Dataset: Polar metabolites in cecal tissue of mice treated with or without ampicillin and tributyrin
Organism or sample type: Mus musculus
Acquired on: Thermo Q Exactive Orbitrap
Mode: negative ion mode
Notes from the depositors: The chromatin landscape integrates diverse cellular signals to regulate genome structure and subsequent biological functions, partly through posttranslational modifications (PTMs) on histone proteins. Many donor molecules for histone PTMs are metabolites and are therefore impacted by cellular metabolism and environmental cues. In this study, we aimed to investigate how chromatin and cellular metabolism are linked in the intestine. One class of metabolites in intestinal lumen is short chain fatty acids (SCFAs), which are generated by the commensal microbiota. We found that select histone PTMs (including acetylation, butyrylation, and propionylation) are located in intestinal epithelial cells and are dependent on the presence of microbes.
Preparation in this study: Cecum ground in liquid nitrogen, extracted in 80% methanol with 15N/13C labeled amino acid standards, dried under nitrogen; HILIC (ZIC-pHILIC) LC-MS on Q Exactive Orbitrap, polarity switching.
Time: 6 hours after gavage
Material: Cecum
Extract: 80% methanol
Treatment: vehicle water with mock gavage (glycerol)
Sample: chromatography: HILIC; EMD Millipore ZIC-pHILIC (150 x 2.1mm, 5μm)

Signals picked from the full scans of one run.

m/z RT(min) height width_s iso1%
114.936 15.31 3.5e4 29 -
147.043 15.35 1.6e5 15 -
145.051 15.35 1.1e5 19 -
105.019 15.35 5.1e4 17 -
131.035 15.38 1.1e5 19 -
146.103 15.38 5.9e4 17 -
235.003 15.38 5.3e4 72 -
261.073 15.38 4.7e4 15 -
144.067 15.38 3.6e4 56 -
221.067 15.38 3.3e4 13 -
245.012 15.41 2.1e5 17 10
214.033 15.41 1.1e5 23 -
189.040 15.41 1.1e5 19 -
168.028 15.41 1.1e5 23 -
214.021 15.41 5.2e4 23 -
353.037 15.41 5.2e4 15 -
243.062 15.41 5.0e4 15 -
181.014 15.41 4.2e4 19 -
266.004 15.41 3.2e4 19 -
397.079 15.41 3.0e4 12 -
471.079 15.42 3.0e4 14 21
367.105 15.44 1.8e5 12 10
121.030 15.44 1.5e5 33 8
73.026 15.44 1.1e5 8 -
115.004 15.44 1.0e5 8 -
283.030 15.44 9.3e4 17 -
236.015 15.44 6.3e4 12 -
185.007 15.44 6.1e4 25 -
379.069 15.44 5.9e4 21 -
366.109 15.44 5.4e4 10 -
425.111 15.44 4.6e4 15 -
251.989 15.44 4.1e4 21 -
361.007 15.44 3.7e4 15 -
204.051 15.44 2.9e4 13 -
521.099 15.45 4.3e4 14 18
555.155 15.45 3.8e4 12 25
301.065 15.47 9.8e4 10 -
215.033 15.47 8.5e4 10 -
267.072 15.47 4.5e4 15 -
205.052 15.47 3.8e4 12 -
283.264 15.47 2.7e4 171 -
111.009 15.51 2.1e5 8 -
160.061 15.51 1.7e5 14 9
103.999 15.54 2.3e5 140 -
200.056 15.54 1.1e5 14 -
226.065 15.54 1.1e5 19 -
59.014 15.54 9.2e4 6 -
71.014 15.57 2.3e5 41 -
60.009 15.57 1.3e5 284 -
154.012 15.57 7.8e4 17 -
73.029 15.57 3.3e4 10 -
549.168 15.58 3.8e4 17 22
303.023 15.60 1.0e5 12 -
133.027 15.60 8.6e4 16 -
222.000 15.60 6.3e4 19 -
92.048 15.60 5.9e4 17 -
136.037 15.60 4.5e4 17 -
292.060 15.60 4.3e4 14 -
132.079 15.60 3.9e4 16 -
125.900 15.60 2.9e4 18 -
442.070 15.61 2.9e4 10 13
642.121 15.61 2.8e4 14 20
114.020 15.64 2.3e5 14 5
240.051 15.64 1.6e5 14 13
200.018 15.64 1.1e5 16 -
300.049 15.64 6.7e4 16 -
309.031 15.64 4.2e4 12 -
61.008 15.64 3.7e4 35 -
234.025 15.64 3.2e4 18 -
533.106 15.64 1.3e5 14 16
487.100 15.64 6.7e4 16 15
620.138 15.64 5.9e4 12 21
130.051 15.67 1.5e5 21 -
73.026 15.67 1.5e5 8 -
59.014 15.67 1.2e5 8 -
273.038 15.67 7.9e4 18 -
200.005 15.67 6.3e4 17 -
237.973 15.67 5.1e4 19 -
226.035 15.67 2.9e4 16 -
132.057 15.70 5.5e4 12 -
68.014 15.70 4.8e4 19 -
92.026 15.70 4.1e4 23 -
65.014 15.70 3.5e4 8 -
127.999 15.70 2.9e4 72 -
91.030 15.70 2.8e4 21 -
326.026 15.73 4.7e4 10 -
88.012 15.73 4.2e4 43 -
60.977 15.73 3.9e4 66 -
149.034 15.73 3.4e4 25 -
218.031 15.73 3.2e4 23 -
59.014 15.76 1.1e5 8 -
251.023 15.76 7.8e4 18 -
304.044 15.76 4.8e4 12 -
130.999 15.76 3.8e4 29 -
73.029 15.76 3.3e4 10 -
99.009 15.80 2.3e5 64 -
83.014 15.80 1.3e5 29 -
165.040 15.80 1.0e5 43 -
121.052 15.80 4.3e4 18 -
61.008 15.80 3.5e4 12 -
313.004 15.80 2.9e4 23 -
82.030 15.80 2.8e4 19 -
274.104 15.80 2.7e4 14 -
131.035 15.83 2.0e5 16 -
363.033 15.83 1.3e5 10 -
343.020 15.83 1.0e5 10 -
381.044 15.83 6.5e4 12 -
186.041 15.83 5.8e4 21 -
197.003 15.83 3.8e4 12 -
365.002 15.83 3.4e4 8 -
138.987 15.83 3.1e4 18 -
455.085 15.84 3.2e4 25 -
238.994 15.86 1.6e5 16 -
177.040 15.86 1.1e5 21 -
159.030 15.86 4.8e4 21 -
229.012 15.89 1.2e5 18 -
248.983 15.89 3.9e4 18 -
120.057 15.89 3.0e4 12 -
134.036 15.89 2.7e4 21 -
495.043 15.90 5.8e4 14 11
80.975 15.93 5.1e4 35 -
172.958 15.93 4.4e4 25 -
254.968 15.93 3.2e4 16 -
194.906 15.93 3.1e4 21 -
125.900 15.93 3.1e4 21 -
580.048 15.93 3.6e4 16 20
298.024 15.96 3.1e5 23 11
323.028 15.96 2.8e5 16 9
316.034 15.96 1.2e5 21 11
156.030 15.96 5.7e4 12 -
515.056 15.97 2.9e4 18 15
107.036 15.99 1.7e5 6 -
166.014 15.99 1.5e5 16 -
73.029 15.99 5.6e4 10 -
234.062 15.99 3.6e4 19 -
217.013 15.99 3.5e4 45 -
226.966 15.99 2.9e4 20 -
515.993 16.00 2.7e4 14 13
122.025 16.03 1.3e5 37 -
73.025 16.03 1.3e5 14 -
258.038 16.03 8.2e4 16 -
237.061 16.03 5.3e4 16 -
259.013 16.03 5.3e4 31 -
61.008 16.03 4.3e4 35 -
448.004 16.03 1.1e5 16 13
463.978 16.03 5.4e4 16 11
426.022 16.06 2.5e5 18 12
103.004 16.09 1.7e5 8 -
115.044 16.09 9.9e4 10 -
224.023 16.09 7.4e4 14 -
247.984 16.09 5.6e4 18 -
253.050 16.09 3.9e4 14 -
659.041 16.10 5.7e4 14 14
168.991 16.12 1.5e5 16 -
120.981 16.12 7.2e4 16 -
125.900 16.12 4.5e4 10 -
60.977 16.12 4.3e4 29 -
443.047 16.13 6.2e4 12 9
637.059 16.13 5.6e4 12 18
644.031 16.13 4.9e4 18 23
654.083 16.13 3.1e4 10 -
192.018 16.15 2.0e5 16 -
232.010 16.15 1.4e5 18 -
129.056 16.15 6.1e4 309 -
105.019 16.15 6.0e4 27 -
220.988 16.15 5.8e4 23 -
154.996 16.15 5.3e4 16 -
628.057 16.16 1.0e5 18 22
839.093 16.16 5.7e4 12 28
632.101 16.16 3.5e4 10 16
73.026 16.19 1.8e5 12 -
132.964 16.19 5.5e4 14 -
112.040 16.22 2.2e5 25 -
243.027 16.22 1.6e5 18 -
163.025 16.22 8.8e4 21 -
194.025 16.22 3.3e4 20 -
222.008 16.22 2.9e4 18 -
558.077 16.23 7.6e4 10 17
347.040 16.25 3.0e5 16 11
59.014 16.25 2.1e5 23 -
112.052 16.25 2.1e5 57 -
175.025 16.25 6.9e4 25 -
204.051 16.25 5.7e4 16 -
190.018 16.25 5.2e4 23 -
219.978 16.25 3.1e4 16 -
115.044 16.28 1.4e5 18 -
167.997 16.28 5.4e4 12 -
125.900 16.28 4.0e4 12 -
488.059 16.29 4.8e4 14 15
239.034 16.32 7.0e4 16 -
96.960 16.32 2.9e4 35 -
114.936 16.32 2.7e4 19 -
510.042 16.32 4.0e4 16 16
111.009 16.35 9.9e4 18 -
251.004 16.35 3.6e4 10 -
130.087 16.35 3.0e4 201 -
121.030 16.38 1.2e5 53 7
281.031 16.38 9.9e4 18 -
68.014 16.38 3.5e4 14 -
121.052 16.38 3.2e4 14 -
167.016 16.38 2.7e4 20 -
444.033 16.39 2.8e4 16 -
207.999 16.42 2.5e5 28 -
303.013 16.42 6.6e4 22 -
223.973 16.42 6.4e4 27 -
141.015 16.42 5.6e4 26 -
217.989 16.42 4.6e4 22 -
120.057 16.42 3.3e4 10 -
125.900 16.42 3.1e4 8 -
91.030 16.42 2.9e4 14 -
318.987 16.42 2.9e4 18 -
107.036 16.45 1.8e5 12 -
145.052 16.45 8.1e4 12 -
92.026 16.45 4.8e4 12 -
148.052 16.45 4.6e4 12 -
134.036 16.45 4.5e4 10 -
253.992 16.45 3.9e4 29 -
90.010 16.45 3.0e4 43 -
275.986 16.45 2.9e4 28 -
233.078 16.48 3.8e4 14 -
333.059 16.55 2.1e5 14 11
170.021 16.55 1.0e5 28 -
160.025 16.55 9.6e4 18 -
177.040 16.55 7.0e4 26 -
185.007 16.55 6.1e4 45 -
229.012 16.58 1.4e5 29 -
291.072 16.58 7.0e4 18 -
194.997 16.58 3.8e4 16 -
125.900 16.61 3.0e4 10 -
94.981 16.64 1.4e5 35 -
322.044 16.64 6.3e4 16 -
122.988 16.64 2.9e4 43 -
218.963 16.64 2.9e4 28 -
254.982 16.68 2.3e5 24 8
116.929 16.68 1.4e5 33 -
172.958 16.68 1.4e5 26 -
221.060 16.68 1.2e5 18 9
174.956 16.68 1.1e5 125 -
194.906 16.68 6.8e4 26 -
170.997 16.68 5.0e4 37 -
226.966 16.68 4.5e4 35 -
61.008 16.71 4.1e4 12 -
238.128 16.71 3.8e4 43 -
146.961 16.74 5.4e4 166 -
237.988 16.74 3.5e4 27 -
467.035 16.75 3.2e4 14 10
167.002 16.78 4.8e4 14 -
259.022 16.81 7.4e4 25 -
111.009 16.81 5.8e4 14 -
182.997 16.87 1.5e5 18 -
129.056 16.87 5.8e4 571 -
232.944 16.87 3.5e4 16 -
232.932 16.87 2.9e4 16 -
665.215 16.88 3.1e4 18 25
88.040 16.91 9.8e4 88 -
132.963 16.91 7.3e4 12 -
160.976 16.91 5.7e4 162 -
164.944 16.91 3.2e4 14 -
560.141 16.91 4.6e4 16 21
711.221 16.91 2.8e4 18 31
73.026 16.94 2.3e5 12 -
216.928 16.94 1.1e5 72 -
163.025 16.94 1.0e5 27 -
168.991 16.94 4.8e4 12 -
135.021 16.94 4.7e4 17 -
73.029 16.94 2.9e4 10 -
132.914 16.94 2.8e4 17 -
275.021 16.97 1.8e5 14 -
133.064 16.97 1.0e5 10 -
118.966 16.97 4.3e4 115 -
61.008 16.97 4.2e4 14 -
289.018 16.97 4.0e4 14 -
289.033 16.97 3.7e4 16 -
629.136 16.98 5.4e4 16 26
194.946 17.00 2.0e5 49 -
72.993 17.00 1.9e5 21 -
252.973 17.00 6.7e4 16 -
274.025 17.00 5.5e4 14 -
308.992 17.00 4.7e4 14 -
109.041 17.04 2.2e5 339 -
83.025 17.04 2.1e5 282 -
107.036 17.04 2.0e5 8 -
132.965 17.04 1.0e5 12 -
236.988 17.04 8.7e4 31 -
92.026 17.04 5.3e4 14 -
90.010 17.04 5.1e4 6 -
91.030 17.04 3.7e4 10 -
314.905 17.04 3.5e4 37 -
114.989 17.04 3.3e4 110 -
114.936 17.04 3.0e4 21 -
61.997 17.04 2.9e4 82 -
176.936 17.07 1.8e5 49 -
153.000 17.07 1.3e5 25 -
126.031 17.07 1.3e5 299 -
133.064 17.07 8.2e4 8 -
111.009 17.07 7.2e4 8 -
164.944 17.07 2.9e4 61 -
73.026 17.10 2.5e5 14 -
62.997 17.10 1.5e5 195 -
232.902 17.10 5.7e4 66 -
189.052 17.10 5.5e4 18 -
61.008 17.10 4.6e4 20 -
138.020 17.10 2.8e4 133 -
164.957 17.13 2.8e5 88 -
210.950 17.13 3.9e4 63 -
198.918 17.17 6.4e4 66 -
125.900 17.17 3.6e4 33 -
625.950 17.17 5.8e4 18 12
573.964 17.17 5.4e4 20 25
535.038 17.17 4.6e4 18 16
543.945 17.17 4.0e4 20 12
641.922 17.17 3.2e4 18 14
174.947 17.20 1.3e5 70 -
74.025 17.20 5.9e4 22 -
98.974 17.20 3.6e4 64 -
298.024 17.20 3.3e4 43 -
192.051 17.20 3.1e4 14 -
194.997 17.20 3.0e4 14 -
527.971 17.20 7.4e4 20 14
107.036 17.23 9.8e4 6 -
287.099 17.23 4.5e4 16 -
254.913 17.23 4.5e4 37 -
146.010 17.23 4.2e4 16 -
196.895 17.26 2.8e4 22 -
587.031 17.27 7.1e4 18 20
685.008 17.27 5.4e4 16 17
603.004 17.27 3.8e4 16 23
700.982 17.27 3.0e4 16 20
73.027 17.30 1.0e5 8 -
111.009 17.30 9.8e4 16 -
193.035 17.30 4.5e4 24 -
106.995 17.30 3.2e4 8 -
103.999 17.33 2.2e5 146 -
362.051 17.33 2.1e5 16 11
202.997 17.33 7.2e4 33 -
166.023 17.33 3.1e4 51 -
482.010 17.34 3.2e4 18 15
135.945 17.36 2.7e4 66 -
228.997 17.39 2.9e4 23 -
117.019 17.46 8.8e4 84 -
107.036 17.46 7.8e4 14 -
314.019 17.49 2.1e5 25 9
98.025 17.49 9.4e4 250 -
111.009 17.49 6.9e4 16 -
182.997 17.49 5.7e4 18 -
742.070 17.50 3.8e4 16 26
152.002 17.53 6.9e4 20 -
89.941 17.53 4.2e4 228 -
61.008 17.53 4.1e4 16 -
195.992 17.56 1.7e5 16 -
124.007 17.56 1.3e5 22 -
132.030 17.56 1.2e5 18 -
175.036 17.56 1.1e5 16 -
112.999 17.59 2.8e4 61 -
259.022 17.62 1.6e5 20 -
60.977 17.62 4.8e4 72 -
99.009 17.62 4.4e4 102 -
125.900 17.65 3.4e4 18 -
196.000 17.65 3.3e4 43 -
296.008 17.69 1.8e5 51 -
188.982 17.69 5.2e4 27 -
61.009 17.69 3.1e4 10 -
116.929 17.72 1.3e5 37 -
238.128 17.72 3.2e4 88 -
206.082 17.72 2.9e4 129 -
275.088 17.75 6.2e4 16 -
184.986 17.79 7.0e4 29 -
288.084 17.82 1.2e5 16 -
165.040 17.82 1.0e5 41 -
172.958 17.82 9.8e4 41 -
118.999 17.82 7.4e4 22 -
147.030 17.85 1.7e5 68 -
209.030 17.85 1.2e5 41 -
73.027 17.85 9.9e4 12 -
194.906 17.85 7.0e4 45 -
159.979 17.85 5.3e4 127 -
170.997 17.85 4.8e4 72 -
120.994 17.85 4.4e4 22 -
149.009 17.85 4.3e4 8 -
226.966 17.85 3.9e4 45 -
232.932 17.85 3.8e4 65 -
254.926 17.85 2.7e4 65 -
270.900 17.88 3.5e4 57 -
535.085 17.89 1.6e5 18 40
101.024 17.92 1.6e5 51 -
170.991 17.92 1.5e5 27 -
130.984 17.92 7.1e4 160 18
180.931 17.92 6.9e4 109 -
129.014 17.92 6.0e4 25 -
232.944 17.92 3.7e4 67 -
289.068 17.92 3.2e4 16 -
170.021 17.95 1.2e5 33 -
61.008 17.95 4.2e4 20 -
190.036 17.95 4.0e4 18 -
146.046 17.98 1.0e5 33 -
84.991 18.05 1.5e5 129 -
195.051 18.05 2.7e4 68 -
62.997 18.08 1.5e5 163 -
73.026 18.08 6.4e4 8 -
60.977 18.08 4.2e4 19 -
